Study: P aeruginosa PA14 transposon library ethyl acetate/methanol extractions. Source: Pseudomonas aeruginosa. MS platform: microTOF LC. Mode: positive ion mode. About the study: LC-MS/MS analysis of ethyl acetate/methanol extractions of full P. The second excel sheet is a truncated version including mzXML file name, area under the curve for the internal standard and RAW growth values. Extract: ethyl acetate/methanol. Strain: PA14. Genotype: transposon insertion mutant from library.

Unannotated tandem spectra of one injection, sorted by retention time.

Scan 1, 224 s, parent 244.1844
mzs: [108.002, 116.049, 118.069, 120.086, 131.069, 147.064, 156.079, 158.063, 159.070, 160.070, 161.120, 162.054, 168.087, 172.076, 173.085, 175.069, 181.105, 184.076, 185.081, 186.079, 188.077, 200.106, 204.066, 215.138, 228.146, 242.152]
intensities: [105, 44, 46, 53, 138, 167, 75, 114, 1000, 105, 46, 59, 105, 651, 239, 145, 53, 375, 61, 35, 50, 81, 90, 55, 55, 208]

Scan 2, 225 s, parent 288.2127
mzs: [67.056, 95.086, 103.053, 116.049, 146.069, 158.062, 159.070, 160.066, 162.056, 163.068, 166.077, 170.109, 172.073, 174.061, 175.067, 176.096, 183.066, 184.076, 185.083, 186.059, 187.079, 188.076, 198.091, 200.097, 202.106, 203.111, 212.107, 214.113, 215.026, 228.801, 229.168, 240.141, 270.189, 271.198, 272.202, 286.179]
intensities: [144, 144, 94, 164, 188, 234, 601, 133, 102, 98, 141, 129, 285, 191, 484, 121, 238, 562, 164, 371, 117, 223, 367, 113, 133, 94, 117, 137, 144, 152, 109, 133, 774, 266, 156, 1000]

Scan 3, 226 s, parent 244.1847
mzs: [92.065, 145.052, 158.068, 159.069, 160.069, 161.087, 168.997, 170.067, 172.079, 173.083, 174.098, 175.079, 176.062, 184.078, 185.089, 186.105, 188.067, 198.064, 200.103, 201.072, 212.073, 242.156]
intensities: [72, 39, 59, 1000, 113, 30, 30, 29, 320, 62, 34, 34, 49, 191, 100, 36, 37, 46, 53, 30, 37, 79]

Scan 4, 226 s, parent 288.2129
mzs: [130.070, 132.048, 144.050, 146.070, 150.055, 156.087, 158.053, 159.071, 160.074, 161.071, 163.051, 171.083, 172.076, 174.055, 175.063, 176.067, 177.163, 182.095, 183.076, 184.078, 185.093, 186.057, 188.079, 198.088, 199.097, 201.086, 202.094, 209.076, 212.110, 214.101, 215.128, 228.136, 242.150, 270.185, 271.192, 286.180]
intensities: [90, 82, 82, 66, 69, 106, 162, 467, 247, 74, 80, 101, 199, 135, 403, 72, 111, 95, 88, 334, 72, 345, 170, 263, 119, 64, 138, 64, 82, 93, 77, 74, 77, 1000, 220, 698]

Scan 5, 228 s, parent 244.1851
mzs: [130.070, 131.068, 146.057, 147.064, 156.087, 158.060, 159.069, 160.072, 161.087, 168.083, 172.076, 173.079, 174.056, 175.061, 177.053, 184.073, 185.084, 186.062, 188.075, 198.098, 199.094, 236.069, 242.159]
intensities: [85, 57, 78, 41, 44, 50, 1000, 318, 59, 78, 630, 135, 59, 144, 59, 120, 144, 135, 148, 52, 50, 59, 366]

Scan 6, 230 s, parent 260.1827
mzs: [116.050, 118.067, 120.044, 130.070, 131.049, 132.045, 133.059, 144.046, 145.052, 146.062, 147.070, 148.072, 158.063, 159.070, 160.074, 162.058, 163.060, 172.077, 173.082, 175.065, 176.072, 177.075, 183.071, 184.075, 186.092, 187.097, 188.073, 189.078, 198.094, 199.096, 200.112, 202.088, 214.127, 242.155, 243.163, 258.151]
intensities: [24, 28, 20, 45, 14, 17, 15, 37, 18, 189, 150, 28, 151, 1000, 51, 212, 46, 282, 79, 940, 129, 24, 33, 45, 366, 44, 165, 39, 56, 22, 15, 21, 36, 33, 19, 60]

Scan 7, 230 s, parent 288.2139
mzs: [120.044, 126.039, 130.073, 140.046, 146.066, 147.071, 148.078, 156.087, 158.059, 159.070, 160.074, 162.057, 172.078, 174.070, 175.063, 176.069, 177.078, 183.061, 184.079, 185.082, 186.092, 188.070, 198.028, 198.094, 199.103, 200.103, 202.103, 214.119, 216.129, 226.118, 242.150, 268.171, 270.188, 271.190, 272.191, 286.179]
intensities: [35, 27, 51, 28, 46, 21, 18, 16, 50, 504, 187, 91, 101, 22, 115, 21, 21, 17, 112, 29, 89, 36, 26, 89, 33, 51, 16, 18, 19, 18, 29, 18, 1000, 352, 24, 208]

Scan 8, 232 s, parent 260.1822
mzs: [130.067, 133.055, 144.046, 145.052, 146.062, 147.070, 148.071, 155.077, 158.061, 159.070, 160.071, 161.052, 162.059, 163.056, 171.074, 172.078, 173.080, 174.057, 175.065, 176.068, 177.064, 183.069, 184.077, 185.085, 186.093, 187.095, 188.072, 189.076, 190.088, 198.093, 199.091, 200.099, 212.107, 213.114, 242.155, 258.151]
intensities: [35, 27, 37, 14, 123, 244, 24, 14, 152, 623, 47, 20, 185, 22, 17, 197, 55, 19, 1000, 142, 28, 25, 103, 24, 334, 46, 138, 47, 19, 98, 28, 16, 15, 26, 18, 76]

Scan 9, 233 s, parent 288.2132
mzs: [144.041, 145.068, 146.064, 147.075, 154.062, 158.066, 159.070, 160.076, 162.062, 167.071, 168.127, 172.078, 173.080, 175.066, 183.071, 184.074, 185.085, 186.059, 187.100, 188.070, 189.081, 198.090, 199.102, 200.076, 202.094, 212.109, 213.113, 213.988, 214.119, 221.067, 226.128, 229.166, 240.136, 270.188, 271.189, 286.184]
intensities: [107, 107, 78, 88, 179, 100, 824, 408, 119, 110, 81, 260, 100, 633, 157, 332, 235, 351, 81, 172, 119, 558, 176, 88, 81, 125, 147, 78, 85, 129, 163, 88, 132, 1000, 226, 674]

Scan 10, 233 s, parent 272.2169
mzs: [130.065, 145.053, 145.952, 147.071, 148.093, 154.062, 158.063, 159.067, 160.076, 163.059, 168.081, 170.066, 172.078, 173.083, 174.088, 175.064, 176.074, 178.046, 178.138, 180.085, 184.077, 185.080, 186.091, 188.069, 196.077, 197.087, 198.094, 199.096, 200.101, 214.128, 226.118, 229.171, 235.002, 242.050, 262.093, 270.189]
intensities: [39, 40, 36, 52, 54, 31, 46, 609, 187, 43, 49, 40, 654, 210, 90, 66, 48, 40, 40, 36, 661, 203, 140, 60, 39, 48, 61, 58, 33, 46, 33, 49, 28, 37, 55, 1000]

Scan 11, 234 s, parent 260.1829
mzs: [116.055, 129.057, 130.067, 133.055, 145.052, 146.062, 147.070, 148.075, 156.084, 158.062, 159.070, 160.073, 162.056, 163.057, 170.063, 172.078, 173.085, 174.058, 175.066, 176.070, 183.067, 184.076, 185.081, 186.092, 187.096, 188.071, 189.077, 198.094, 199.095, 200.099, 202.089, 212.109, 214.128, 240.138, 242.156, 258.152]
intensities: [18, 18, 72, 25, 15, 136, 213, 18, 22, 103, 532, 74, 152, 30, 15, 190, 24, 32, 1000, 159, 55, 125, 37, 178, 20, 158, 63, 98, 37, 16, 27, 16, 23, 26, 24, 108]

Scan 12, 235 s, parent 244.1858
mzs: [117.066, 119.033, 130.072, 131.075, 147.071, 158.061, 159.071, 160.074, 162.059, 167.076, 168.085, 172.078, 173.086, 174.056, 175.064, 176.011, 176.070, 184.077, 185.083, 186.086, 198.099, 199.105, 231.973, 242.154]
intensities: [30, 35, 67, 23, 44, 106, 1000, 145, 40, 34, 54, 370, 89, 34, 77, 43, 31, 677, 240, 43, 22, 43, 24, 386]

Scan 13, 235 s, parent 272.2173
mzs: [104.051, 130.075, 144.064, 145.048, 147.071, 158.080, 158.954, 159.070, 160.074, 161.079, 168.082, 169.083, 171.074, 172.078, 173.078, 175.064, 176.078, 184.078, 184.919, 185.086, 186.089, 187.089, 188.074, 189.081, 197.096, 198.092, 199.101, 200.105, 201.071, 213.076, 238.228, 270.186]
intensities: [29, 22, 34, 49, 49, 15, 14, 861, 222, 59, 84, 24, 28, 587, 177, 144, 34, 731, 15, 292, 129, 35, 28, 22, 25, 119, 27, 94, 23, 36, 31, 1000]

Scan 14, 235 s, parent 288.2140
mzs: [116.052, 130.063, 146.061, 147.072, 154.110, 156.086, 157.099, 158.063, 159.068, 160.083, 162.051, 164.061, 171.068, 172.081, 174.054, 175.063, 176.069, 183.065, 184.074, 185.086, 186.060, 187.095, 188.070, 189.078, 198.092, 199.098, 200.114, 210.099, 212.105, 229.041, 230.116, 240.150, 258.125, 268.167, 270.182, 286.182]
intensities: [98, 89, 279, 380, 83, 101, 92, 335, 793, 86, 89, 80, 122, 184, 202, 656, 122, 95, 317, 229, 520, 116, 104, 74, 504, 131, 83, 80, 110, 71, 89, 71, 71, 184, 190, 1000]

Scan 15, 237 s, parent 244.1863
mzs: [120.047, 130.067, 145.054, 146.064, 158.066, 159.071, 160.073, 161.076, 169.088, 172.078, 173.085, 184.079, 185.085, 186.069, 242.158]
intensities: [12, 33, 16, 17, 29, 1000, 133, 21, 13, 281, 66, 131, 62, 35, 86]

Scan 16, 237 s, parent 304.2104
mzs: [130.063, 143.080, 146.066, 159.071, 169.046, 174.055, 175.064, 176.071, 178.055, 184.078, 188.071, 198.094, 202.077, 203.029, 212.110, 224.111, 226.128, 268.165, 286.181, 287.166, 302.213]
intensities: [74, 57, 85, 271, 55, 52, 186, 87, 82, 164, 107, 123, 71, 104, 98, 90, 63, 96, 1000, 104, 55]

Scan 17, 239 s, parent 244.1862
mzs: [105.035, 117.074, 120.044, 128.050, 130.068, 131.068, 145.065, 146.064, 153.068, 155.061, 158.061, 159.071, 160.074, 161.083, 161.905, 162.052, 163.083, 172.078, 173.084, 174.098, 175.066, 177.045, 184.079, 185.098, 186.059, 187.002, 187.063, 201.085, 215.100, 242.160]
intensities: [13, 19, 10, 13, 27, 12, 11, 19, 12, 17, 93, 1000, 154, 16, 13, 25, 11, 408, 54, 20, 26, 14, 16, 20, 82, 11, 19, 11, 11, 15]

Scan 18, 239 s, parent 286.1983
mzs: [116.950, 130.063, 132.048, 142.067, 147.060, 156.087, 158.059, 159.071, 160.082, 161.031, 162.059, 166.068, 172.082, 174.050, 175.066, 184.079, 185.082, 186.067, 187.063, 188.078, 189.075, 190.082, 191.103, 198.093, 199.092, 200.074, 202.092, 226.130, 234.036, 238.179, 242.150, 245.185, 253.924, 254.208, 270.192, 284.210]
intensities: [98, 78, 88, 121, 88, 85, 104, 544, 189, 104, 209, 88, 277, 101, 922, 277, 173, 251, 114, 147, 98, 98, 85, 1000, 134, 91, 134, 78, 78, 101, 98, 78, 108, 140, 104, 114]

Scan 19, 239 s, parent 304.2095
mzs: [115.055, 128.050, 131.068, 132.041, 133.053, 146.062, 158.061, 159.070, 160.074, 161.055, 162.054, 172.083, 175.066, 176.072, 177.045, 183.077, 184.080, 185.083, 186.087, 188.069, 189.082, 198.094, 199.097, 204.074, 205.077, 211.099, 212.108, 214.120, 241.159, 268.170, 269.178, 282.934, 284.211, 286.183, 287.184, 289.197]
intensities: [36, 38, 24, 28, 25, 88, 98, 245, 53, 33, 46, 37, 92, 106, 28, 47, 34, 43, 38, 90, 56, 83, 33, 24, 28, 25, 25, 45, 30, 39, 30, 28, 34, 1000, 100, 26]

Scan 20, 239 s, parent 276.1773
mzs: [132.048, 133.053, 146.061, 147.064, 159.071, 160.070, 161.082, 173.077, 174.066, 174.956, 175.066, 176.069, 188.070, 189.082, 202.088, 229.177, 230.114, 242.156, 273.212, 274.184]
intensities: [72, 77, 151, 127, 339, 72, 50, 121, 72, 63, 1000, 165, 88, 69, 69, 88, 55, 88, 127, 733]

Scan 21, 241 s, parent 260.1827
mzs: [116.053, 130.066, 144.045, 146.062, 147.070, 158.062, 159.070, 160.073, 162.056, 163.059, 172.078, 173.084, 174.062, 175.065, 176.069, 177.070, 186.092, 187.095, 188.072, 189.077, 200.109, 214.123, 242.157]
intensities: [22, 55, 43, 134, 200, 156, 979, 101, 234, 40, 325, 49, 29, 1000, 131, 26, 388, 47, 135, 41, 37, 25, 24]

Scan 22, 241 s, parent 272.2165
mzs: [145.084, 146.060, 147.074, 154.071, 156.142, 158.069, 158.971, 159.070, 160.071, 162.053, 168.087, 170.059, 171.057, 172.078, 173.082, 174.088, 175.069, 176.073, 177.044, 183.074, 184.077, 185.085, 186.090, 187.097, 188.071, 199.100, 200.105, 203.919, 211.154, 212.114, 214.082, 215.118, 228.140, 229.176, 231.130, 270.187]
intensities: [17, 28, 21, 17, 25, 44, 17, 878, 72, 48, 36, 22, 20, 448, 149, 23, 69, 35, 21, 28, 606, 244, 120, 24, 62, 64, 20, 28, 25, 20, 18, 25, 21, 26, 28, 1000]

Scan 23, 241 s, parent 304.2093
mzs: [130.063, 145.053, 146.053, 147.064, 158.063, 159.071, 170.100, 174.053, 175.064, 176.070, 177.078, 183.104, 184.080, 185.075, 186.052, 188.073, 196.086, 198.095, 199.097, 201.078, 202.085, 203.110, 212.239, 217.114, 226.128, 232.770, 240.140, 245.174, 256.173, 260.167, 284.210, 286.183, 287.184, 288.189, 302.195]
intensities: [57, 38, 38, 52, 66, 167, 44, 107, 313, 48, 70, 62, 120, 46, 56, 126, 46, 90, 95, 105, 33, 31, 80, 34, 54, 38, 39, 31, 33, 41, 41, 1000, 243, 44, 26]

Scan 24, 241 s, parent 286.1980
mzs: [96.052, 123.115, 128.050, 143.064, 145.053, 146.060, 158.058, 159.070, 160.079, 162.055, 170.100, 172.072, 174.055, 175.062, 176.076, 181.096, 184.080, 185.089, 186.066, 187.082, 188.071, 192.064, 196.077, 198.095, 198.890, 199.103, 200.104, 201.080, 202.094, 210.091, 214.119, 226.122, 233.919, 244.193, 268.185, 270.180]
intensities: [101, 143, 112, 112, 91, 153, 443, 666, 213, 105, 101, 425, 160, 1000, 98, 98, 495, 195, 460, 209, 216, 77, 143, 502, 66, 227, 296, 73, 91, 77, 91, 108, 125, 153, 91, 80]

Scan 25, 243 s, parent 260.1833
mzs: [130.068, 144.047, 146.060, 147.069, 158.062, 159.070, 160.074, 162.057, 163.059, 172.078, 173.084, 174.060, 175.065, 176.068, 184.076, 186.093, 187.095, 188.073, 189.078, 200.106, 214.124, 242.157]
intensities: [48, 34, 100, 114, 137, 1000, 77, 216, 35, 247, 47, 23, 660, 109, 21, 349, 41, 109, 29, 40, 37, 34]

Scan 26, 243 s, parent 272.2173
mzs: [116.048, 146.059, 155.077, 158.059, 159.070, 159.174, 160.072, 161.077, 162.059, 168.083, 169.087, 170.063, 172.075, 173.084, 175.067, 176.062, 183.068, 184.076, 184.210, 185.084, 186.088, 187.102, 188.069, 198.093, 199.107, 200.111, 201.107, 214.158, 215.128, 226.123, 228.130, 229.167, 230.171, 242.150, 258.146, 270.186]
intensities: [25, 50, 19, 69, 1000, 21, 236, 36, 50, 40, 21, 20, 574, 170, 57, 35, 44, 627, 17, 292, 127, 35, 45, 65, 31, 43, 32, 19, 26, 24, 32, 19, 21, 22, 23, 984]

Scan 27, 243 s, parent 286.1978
mzs: [71.943, 105.035, 131.073, 144.043, 146.061, 147.069, 156.082, 158.057, 159.070, 160.077, 162.063, 163.067, 168.086, 172.075, 173.081, 174.057, 175.064, 176.067, 182.109, 183.072, 184.074, 185.074, 186.086, 188.076, 196.078, 198.093, 199.097, 200.102, 201.071, 203.110, 212.111, 226.123, 227.145, 240.137, 254.157, 284.207]
intensities: [122, 88, 94, 153, 159, 97, 108, 71, 895, 68, 114, 97, 139, 278, 71, 156, 1000, 122, 82, 128, 597, 190, 77, 583, 71, 250, 82, 128, 102, 102, 205, 80, 77, 134, 82, 159]

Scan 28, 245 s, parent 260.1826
mzs: [118.069, 130.068, 133.054, 146.064, 147.069, 148.073, 158.062, 159.070, 160.069, 162.057, 172.078, 173.085, 174.059, 175.066, 176.070, 177.069, 186.087, 187.069, 188.072, 189.079, 202.087, 258.161]
intensities: [17, 28, 32, 139, 182, 20, 33, 218, 34, 71, 60, 14, 15, 1000, 178, 14, 39, 13, 190, 49, 14, 36]

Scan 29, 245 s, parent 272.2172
mzs: [120.051, 122.078, 128.997, 130.063, 131.076, 132.077, 142.060, 145.061, 146.059, 147.063, 154.055, 158.060, 159.071, 160.072, 162.055, 166.064, 168.085, 170.050, 172.080, 173.086, 175.066, 176.077, 177.044, 183.069, 184.077, 185.083, 186.089, 188.073, 198.094, 199.097, 210.091, 226.119, 240.229, 254.147, 269.168, 270.186]
intensities: [20, 20, 28, 25, 16, 22, 16, 21, 47, 18, 23, 100, 874, 109, 40, 22, 118, 18, 336, 121, 80, 66, 23, 20, 511, 314, 172, 20, 95, 59, 27, 30, 18, 16, 18, 1000]

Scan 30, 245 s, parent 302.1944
mzs: [146.065, 154.079, 159.072, 160.070, 165.043, 174.080, 175.063, 179.060, 186.058, 189.076, 200.066, 202.094, 209.076, 213.113, 214.082, 219.998, 230.123, 233.091, 240.131, 259.982, 284.201, 286.184, 287.185, 300.223]
intensities: [52, 85, 246, 81, 77, 141, 319, 85, 173, 194, 85, 105, 97, 109, 85, 117, 85, 125, 89, 109, 65, 1000, 101, 89]

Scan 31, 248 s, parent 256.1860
mzs: [104.058, 119.089, 131.170, 133.053, 144.057, 146.062, 147.071, 158.076, 159.072, 160.070, 162.059, 171.066, 172.076, 174.058, 175.064, 176.075, 180.111, 184.080, 185.094, 186.057, 187.054, 188.075, 189.089, 190.082, 198.093, 198.244, 199.059, 199.160, 200.088, 201.114, 202.088, 204.092, 214.101, 230.172]
intensities: [72, 62, 65, 97, 52, 197, 244, 67, 527, 77, 60, 77, 202, 104, 970, 57, 52, 211, 65, 1000, 65, 291, 67, 60, 99, 50, 52, 57, 42, 85, 104, 99, 82, 62]

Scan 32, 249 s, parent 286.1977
mzs: [128.063, 130.071, 132.055, 146.059, 147.068, 158.061, 159.069, 162.057, 170.067, 172.078, 173.081, 174.056, 175.066, 176.069, 182.099, 183.069, 183.186, 184.079, 185.082, 186.083, 187.097, 188.073, 189.072, 198.093, 199.099, 200.068, 211.108, 212.108, 214.091, 216.092, 226.124, 236.157, 240.145, 268.171, 270.187, 284.203]
intensities: [59, 165, 81, 278, 219, 397, 1000, 283, 59, 180, 134, 214, 997, 180, 59, 222, 66, 567, 148, 268, 114, 336, 81, 740, 283, 134, 75, 229, 80, 61, 119, 76, 160, 95, 107, 117]

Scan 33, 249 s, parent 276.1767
mzs: [105.055, 132.040, 133.105, 146.061, 147.083, 157.060, 158.054, 159.068, 160.071, 172.078, 173.081, 174.055, 175.066, 176.066, 178.072, 186.093, 187.062, 188.072, 191.085, 198.091, 200.096, 212.156, 227.155, 230.128, 248.157, 256.168, 259.202, 272.209, 273.204, 274.183]
intensities: [47, 38, 36, 214, 57, 49, 99, 190, 177, 157, 163, 114, 717, 190, 44, 127, 40, 368, 55, 65, 36, 57, 40, 44, 49, 42, 55, 47, 249, 1000]

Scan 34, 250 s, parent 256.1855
mzs: [104.045, 117.060, 130.070, 133.046, 146.064, 147.066, 156.079, 158.065, 159.071, 160.078, 162.043, 172.076, 173.081, 174.057, 175.067, 176.073, 184.079, 186.059, 187.062, 188.077, 189.082, 192.069, 198.091, 200.080, 201.074, 212.156]
intensities: [58, 115, 90, 107, 216, 189, 99, 79, 285, 96, 74, 603, 282, 222, 937, 211, 244, 1000, 291, 214, 285, 55, 110, 151, 96, 58]

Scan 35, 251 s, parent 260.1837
mzs: [130.067, 133.054, 146.063, 147.070, 148.073, 162.056, 174.057, 175.066, 176.069, 186.057, 188.073, 189.078, 200.108, 202.091]
intensities: [16, 15, 123, 198, 15, 11, 21, 1000, 131, 14, 178, 38, 12, 13]

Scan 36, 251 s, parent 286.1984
mzs: [116.048, 130.066, 145.048, 146.065, 147.075, 154.071, 158.062, 159.070, 160.080, 162.056, 163.060, 171.066, 172.077, 173.086, 174.055, 175.068, 183.071, 184.078, 185.084, 186.058, 188.072, 193.028, 197.087, 198.093, 199.099, 201.084, 210.091, 212.111, 214.130, 217.152, 226.131, 240.141, 241.139, 249.233, 267.779, 284.199]
intensities: [54, 104, 62, 59, 113, 135, 256, 1000, 98, 161, 63, 114, 384, 73, 242, 380, 82, 564, 133, 240, 189, 56, 78, 594, 180, 76, 75, 89, 64, 57, 57, 82, 95, 57, 60, 69]

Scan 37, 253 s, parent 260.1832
mzs: [130.069, 133.055, 146.063, 147.070, 148.073, 158.061, 159.071, 162.056, 174.056, 175.066, 176.069, 186.059, 188.073, 189.079, 258.177]
intensities: [16, 23, 112, 212, 14, 11, 15, 11, 15, 1000, 116, 15, 164, 49, 17]

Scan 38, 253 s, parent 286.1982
mzs: [118.069, 130.068, 145.053, 146.062, 147.074, 148.078, 158.062, 159.070, 160.075, 162.056, 163.067, 172.077, 173.083, 174.061, 175.064, 176.070, 183.069, 184.076, 185.084, 186.061, 187.068, 188.072, 189.077, 198.093, 199.099, 200.072, 201.074, 202.088, 212.110, 213.104, 226.124, 240.140, 242.165, 268.165, 270.184, 284.203]
intensities: [52, 100, 54, 221, 49, 64, 373, 876, 181, 277, 61, 269, 72, 49, 643, 61, 226, 970, 161, 327, 65, 320, 65, 1000, 116, 139, 66, 105, 161, 48, 68, 213, 46, 89, 87, 144]

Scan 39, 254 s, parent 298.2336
mzs: [145.049, 159.070, 160.070, 172.080, 173.087, 174.055, 175.057, 184.072, 186.105, 191.068, 197.079, 199.088, 210.091, 226.128, 250.039, 252.140, 275.870, 296.200]
intensities: [231, 200, 175, 1000, 213, 194, 181, 169, 119, 181, 156, 119, 131, 200, 144, 150, 187, 582]

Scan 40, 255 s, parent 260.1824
mzs: [133.053, 146.061, 147.070, 148.073, 158.060, 159.068, 160.073, 172.079, 174.058, 175.065, 176.069, 186.058, 188.073, 189.079, 202.089, 258.183]
intensities: [32, 110, 182, 13, 19, 53, 15, 36, 16, 1000, 120, 49, 207, 39, 17, 104]
